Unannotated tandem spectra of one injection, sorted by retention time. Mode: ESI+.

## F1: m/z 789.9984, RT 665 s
strong (>30%): 283.2652 789.9969
medium (5-30%): 255.2317 284.2695 309.2819 311.2982 787.5182
weak (<5%): 133.0854 239.2387 285.2722 339.0952 383.1166 427.1473

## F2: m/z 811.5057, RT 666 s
strong (>30%): 283.2646 811.5095
medium (5-30%): 133.0883 251.0435 284.2683 287.1560 309.2807 310.2800 311.2939
weak (<5%): 255.2308 295.0703 339.1026 809.5325

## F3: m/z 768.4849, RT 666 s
strong (>30%): 283.2650 768.4810
medium (5-30%): 239.2409 255.2347 284.2701 295.0692 309.2822 311.2990 339.0959 766.4809

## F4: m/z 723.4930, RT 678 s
strong (>30%): 495.2710 551.3312 552.3372 607.3951 608.3978 663.4567 664.4574 685.4410
medium (5-30%): 439.2015 496.2705 553.3380 609.4060 665.4614 686.4448

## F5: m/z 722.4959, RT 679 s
strong (>30%): 495.2695 551.3322 552.3351 607.3951 608.3984 663.4568 664.4613 685.4374
medium (5-30%): 439.2039 496.2734 497.2749 553.3442 609.4020 665.4639 686.4376
weak (<5%): 283.2621 495.1976

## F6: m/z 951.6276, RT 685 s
strong (>30%): 283.2644 311.2974 951.6218
medium (5-30%): 133.0865 175.0966 177.1102 284.2682 297.2752 312.2995 331.1797 949.6370
weak (<5%): 95.0500 285.2725 287.1534 864.0608

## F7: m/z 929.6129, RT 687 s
strong (>30%): 283.2652 311.2961 929.6105
medium (5-30%): 133.0843 177.1119 284.2683 312.2983
weak (<5%): 87.0454 89.0615

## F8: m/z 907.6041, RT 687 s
strong (>30%): 283.2643 311.2960 907.5991
medium (5-30%): 133.0868 284.2667 312.3000
weak (<5%): 177.1140

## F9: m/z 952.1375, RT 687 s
strong (>30%): 283.2656 311.2957 952.1292
medium (5-30%): 133.0845 177.1128 284.2687 312.3011 949.6440
weak (<5%): 89.0608 950.1326

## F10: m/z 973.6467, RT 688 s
strong (>30%): 283.2656 311.2968 973.6377
medium (5-30%): 133.0872 284.2679 312.3000
weak (<5%): 177.1111 971.1484 971.6613

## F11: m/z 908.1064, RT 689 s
strong (>30%): 283.2654 311.2968 908.1008
medium (5-30%): 133.0878 177.1112 284.2689 312.2982
weak (<5%): 89.0604

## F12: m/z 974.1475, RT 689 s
strong (>30%): 283.2645 311.2963 974.1398
medium (5-30%): 133.0865 177.1153 284.2707 312.2992
weak (<5%): 393.2144 971.1597 971.6625

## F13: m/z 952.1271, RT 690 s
strong (>30%): 283.2642 311.2964 952.1261
medium (5-30%): 133.0857 284.2676 312.2984
weak (<5%): 177.1148 285.2737 287.1523 481.2646

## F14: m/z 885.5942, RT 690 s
strong (>30%): 283.2651 311.2964 885.5833
medium (5-30%): 133.0872 284.2697 312.3003
weak (<5%): 177.1129 883.1076

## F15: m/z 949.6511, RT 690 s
strong (>30%): 283.2649 311.2967
medium (5-30%): 133.0871 284.2692 312.2996 949.6523
weak (<5%): 89.0602 864.0810

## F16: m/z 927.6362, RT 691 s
strong (>30%): 283.2642 311.2966
medium (5-30%): 133.0866 284.2676 312.3019
weak (<5%): 89.0605 177.1115

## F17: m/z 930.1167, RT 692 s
strong (>30%): 283.2646 311.2957 930.1141
medium (5-30%): 133.0863 177.1117 284.2699 312.3006
weak (<5%): 243.1244 313.3043

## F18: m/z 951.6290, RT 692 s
strong (>30%): 283.2653 311.2968 951.6252
medium (5-30%): 133.0870 284.2690 312.2990
weak (<5%): 89.0607 177.1141 949.1392

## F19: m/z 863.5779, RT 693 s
strong (>30%): 283.2647 311.2959 863.5739
medium (5-30%): 133.0867 284.2683 312.2987
weak (<5%): 89.0607 177.1139

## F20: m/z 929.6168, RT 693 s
strong (>30%): 283.2645 311.2961 929.6136
medium (5-30%): 89.0609 133.0879 284.2679 312.3006
weak (<5%): 927.1218

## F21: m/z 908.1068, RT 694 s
strong (>30%): 283.2651 311.2962 908.1008
medium (5-30%): 133.0874 177.1136 284.2683 312.2988
weak (<5%): 89.0618

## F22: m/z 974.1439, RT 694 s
strong (>30%): 283.2650 311.2966 974.1410
medium (5-30%): 133.0873 177.1137 284.2697 312.2982 971.6703
weak (<5%): 525.2866 971.1555

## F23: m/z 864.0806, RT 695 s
strong (>30%): 283.2644 311.2968 864.0731
medium (5-30%): 133.0873 284.2690 312.2995
weak (<5%): 89.0611 177.1116 287.1548 375.2040

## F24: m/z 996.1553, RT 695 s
strong (>30%): 283.2651 311.2960 996.1514
medium (5-30%): 133.0872 177.1118 284.2683 312.2986
weak (<5%): 89.0599 309.2849 313.3122 525.2877 569.3229 613.3419 909.1039 993.1671 993.6613 994.1733

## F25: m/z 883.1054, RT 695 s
strong (>30%): 283.2640 311.2964
medium (5-30%): 133.0863 177.1110 284.2693 312.2990

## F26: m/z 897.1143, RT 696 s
strong (>30%): 283.2648 311.2956
medium (5-30%): 133.0868 284.2680 312.3004 893.0687 893.5718 894.0660 894.5592
weak (<5%): 481.2575 881.0479

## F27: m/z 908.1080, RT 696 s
strong (>30%): 283.2648 311.2957 908.1000
medium (5-30%): 133.0863 284.2683 312.2994
weak (<5%): 89.0620 95.0875

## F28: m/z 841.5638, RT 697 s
strong (>30%): 283.2657 311.2956 841.5608
medium (5-30%): 133.0858 284.2651 312.3001
weak (<5%): 177.1126 261.1345 285.2729 287.1533 375.2045 481.2618

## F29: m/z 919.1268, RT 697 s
strong (>30%): 283.2646 311.2955
medium (5-30%): 133.0862 177.1144 284.2686 312.2990 915.0711 915.5734 916.0809 916.5747
weak (<5%): 841.5552

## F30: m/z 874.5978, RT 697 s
strong (>30%): 283.2647 311.2966
medium (5-30%): 133.0864 284.2700 312.3001 870.5497 871.0488 871.5551 872.0538 872.5614
weak (<5%): 239.2392

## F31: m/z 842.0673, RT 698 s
strong (>30%): 283.2653 311.2954 842.0602
medium (5-30%): 133.0870 284.2675 312.2988
weak (<5%): 89.0600

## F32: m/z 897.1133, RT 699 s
strong (>30%): 283.2639 311.2962
medium (5-30%): 133.0862 177.1138 284.2691 311.2578 312.2985 893.0610 893.5652 894.0616 894.5658
weak (<5%): 313.3040 819.5474 880.5359

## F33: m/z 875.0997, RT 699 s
strong (>30%): 283.2647 311.2963
medium (5-30%): 133.0862 177.1135 284.2693 312.2995 313.2990 349.1872 437.2361 871.0504 871.5467 872.0516 872.5689
weak (<5%): 89.0595

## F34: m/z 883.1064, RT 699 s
strong (>30%): 283.2646 311.2962
medium (5-30%): 133.0860 284.2687 312.3004

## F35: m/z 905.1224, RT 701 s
strong (>30%): 283.2643 311.2962
medium (5-30%): 133.0859 177.1143 284.2663 312.2997 819.5413 820.0508 820.5425 905.1216
weak (<5%): 437.2406

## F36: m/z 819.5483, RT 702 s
strong (>30%): 283.2646 311.2968 819.5425
medium (5-30%): 284.2697 312.2998
weak (<5%): 133.0851 177.1111 239.2383 287.1487 817.0802

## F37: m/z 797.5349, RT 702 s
strong (>30%): 283.2655 311.2975 797.5323
medium (5-30%): 284.2696 312.2963
weak (<5%): 133.0856 313.3018 794.4811

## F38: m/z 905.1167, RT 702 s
strong (>30%): 283.2647 311.2954
medium (5-30%): 133.0855 284.2676 312.3008 525.2925 569.3125 819.5453 820.0511 820.5551
weak (<5%): 177.1148 311.2464 313.3036 437.2380 905.1171

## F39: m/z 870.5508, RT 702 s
strong (>30%): 283.2649 311.2961 870.5489
medium (5-30%): 133.0868 284.2652 312.3002 383.1250 868.5558
weak (<5%): 177.1135 251.0456 295.0662 339.0909 437.2496 481.2621 842.0696

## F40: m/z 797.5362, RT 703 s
strong (>30%): 283.2641 311.2966 797.5321
medium (5-30%): 284.2657
weak (<5%): 133.0854 177.1131 312.2970 349.1810

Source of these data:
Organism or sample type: Leptospira
Acquired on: maXis
Strain: Paris
Method: C18 LC-MS/MS positive mode, maXis
Medium: medium with vitamin B12
Data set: Leptospira-media-test
Keywords: Leptospira media
